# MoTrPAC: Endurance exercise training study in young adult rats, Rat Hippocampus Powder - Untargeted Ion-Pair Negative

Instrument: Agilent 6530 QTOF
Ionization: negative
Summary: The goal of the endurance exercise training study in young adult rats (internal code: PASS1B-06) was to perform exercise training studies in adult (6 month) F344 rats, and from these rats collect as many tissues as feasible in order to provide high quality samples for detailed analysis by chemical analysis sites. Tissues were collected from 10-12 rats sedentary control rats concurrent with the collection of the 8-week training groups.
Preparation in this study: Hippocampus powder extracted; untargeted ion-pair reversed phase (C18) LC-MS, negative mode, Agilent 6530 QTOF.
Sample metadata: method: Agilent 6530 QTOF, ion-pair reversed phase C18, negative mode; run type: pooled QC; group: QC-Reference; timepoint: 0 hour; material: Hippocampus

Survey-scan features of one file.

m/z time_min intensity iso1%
936.017 1.08 2.8e3 -
960.908 1.08 2.6e3 -
801.116 1.08 2.5e3 -
746.979 1.10 9.3e4 18
828.984 1.10 9.2e4 23
910.986 1.10 8.9e4 24
977.014 1.10 8.0e4 27
992.988 1.10 7.9e4 30
664.979 1.10 7.0e4 17
1074.990 1.10 6.3e4 33
1059.016 1.10 5.8e4 32
926.960 1.10 4.7e4 26
1156.992 1.10 4.7e4 40
1008.962 1.10 4.5e4 30
844.958 1.10 4.4e4 22
1090.963 1.10 4.2e4 34
582.976 1.10 4.0e4 17
485.000 1.10 3.8e4 15
1172.965 1.10 3.7e4 38
762.955 1.10 3.4e4 24
141.016 1.10 3.1e4 9
814.013 1.10 2.6e4 -
1024.936 1.10 1.8e4 29
942.934 1.10 1.8e4 23
1106.939 1.10 1.6e4 36
1188.942 1.10 1.5e4 -
860.931 1.10 1.1e4 23
223.019 1.10 9.8e3 -
598.949 1.10 9.5e3 18
1115.993 1.10 8.4e3 75
1108.000 1.10 7.2e3 65
1190.001 1.10 7.0e3 63
1025.998 1.10 7.0e3 -
1067.006 1.10 6.5e3 60
1197.995 1.10 6.5e3 77
1149.005 1.10 6.1e3 70
1164.984 1.10 6.0e3 69
1123.981 1.10 6.0e3 -
1033.991 1.10 5.7e3 -
1122.915 1.10 5.6e3 -
1040.913 1.10 5.1e3 -
1157.496 1.10 5.1e3 72
418.971 1.10 4.9e3 -
943.997 1.10 4.7e3 -
958.908 1.10 4.3e3 -
696.926 1.10 4.2e3 -
1108.507 1.10 4.1e3 114
59.014 1.10 4.0e3 -
1190.506 1.10 3.9e3 113
1067.504 1.10 3.8e3 102
1059.518 1.10 3.8e3 -
1124.480 1.10 3.8e3 62
1100.517 1.10 3.7e3 -
1116.493 1.10 3.7e3 168
1165.486 1.10 3.7e3 112
1000.975 1.10 3.7e3 65
1034.489 1.10 3.4e3 184
951.988 1.10 3.3e3 -
735.088 1.10 3.3e3 -
1173.473 1.10 3.3e3 63
1083.484 1.10 3.1e3 118
1049.971 1.10 3.0e3 -
1133.028 1.10 3.0e3 -
959.972 1.10 2.7e3 -
1139.958 1.10 2.5e3 78
985.506 1.10 2.5e3 -
320.995 1.11 6.0e3 -
1026.499 1.11 4.0e3 37
817.091 1.11 3.4e3 -
1051.029 1.11 2.9e3 -
899.093 1.11 2.8e3 -
915.067 1.11 2.5e3 -
731.007 1.13 1.5e5 20
649.005 1.13 1.2e5 -
895.012 1.13 9.7e4 26
567.003 1.13 9.1e4 17
1182.018 1.13 4.0e3 -
898.017 1.13 3.6e3 -
1062.020 1.13 3.4e3 -
652.008 1.13 2.9e3 -
1144.023 1.13 2.7e3 -
653.086 1.13 2.5e3 -
715.033 1.15 1.2e5 21
813.010 1.15 1.2e5 -
633.031 1.15 1.2e5 19
551.029 1.15 9.9e4 16
797.036 1.15 9.1e4 21
879.038 1.15 6.4e4 25
469.026 1.15 5.6e4 15
961.040 1.15 4.7e4 27
1141.017 1.15 3.9e4 -
305.021 1.15 3.3e4 10
1043.042 1.15 3.1e4 36
1125.043 1.15 2.1e4 -
937.005 1.15 8.9e3 -
870.974 1.15 6.8e3 -
952.979 1.15 6.4e3 -
1050.957 1.15 4.3e3 -
1117.993 1.15 2.9e3 -
1102.017 1.15 2.6e3 -
